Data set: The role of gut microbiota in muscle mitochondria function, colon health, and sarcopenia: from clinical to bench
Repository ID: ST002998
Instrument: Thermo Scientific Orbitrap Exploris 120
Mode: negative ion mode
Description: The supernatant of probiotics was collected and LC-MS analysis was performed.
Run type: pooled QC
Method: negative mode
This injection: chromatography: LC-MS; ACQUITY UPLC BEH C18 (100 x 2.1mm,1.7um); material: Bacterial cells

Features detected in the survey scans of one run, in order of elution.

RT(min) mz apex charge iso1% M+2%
0.13 309.2 2.0e5 - - -
0.14 283.3 3.6e5 - - -
0.14 256.2 1.1e5 - - -
0.22 255.2 6.3e5 - - -
0.25 226.0 2.5e6 - - -
0.25 201.0 2.1e6 - - -
0.25 377.1 1.6e6 - - -
0.25 80.0 3.4e5 - - -
0.26 309.2 2.3e6 - - -
0.26 114.0 2.0e6 - - -
0.26 321.1 1.7e6 - - -
0.26 153.0 8.9e5 - - -
0.26 244.1 8.6e5 - - -
0.27 212.0 2.5e6 - - -
0.27 323.2 1.8e6 - - -
0.27 183.0 1.4e6 - - -
0.27 258.0 1.0e6 - - -
0.27 417.1 8.8e5 - - -
0.27 351.1 6.0e5 - - -
0.28 75.0 1.6e6 - - -
0.28 283.0 1.3e6 - - -
0.28 103.0 1.2e6 - - -
0.28 93.0 1.1e6 - - -
0.28 80.9 4.1e5 - - -
0.28 185.0 3.2e5 - - -
0.29 434.0 6.3e5 - - -
0.30 202.0 1.2e6 - - -
0.30 507.0 1.1e6 - - -
0.30 521.1 1.0e6 - - -
0.30 255.2 9.5e5 - - -
0.30 257.2 5.6e5 - - -
0.31 261.1 1.7e6 - - -
0.31 105.0 1.6e6 - - -
0.31 207.0 1.1e6 - - -
0.31 307.1 4.6e5 - - -
0.32 454.1 1.9e6 - - -
0.32 528.1 1.5e6 - - -
0.32 278.1 1.4e6 - - -
0.32 237.1 7.3e5 - - -
0.32 602.1 7.0e5 - - -
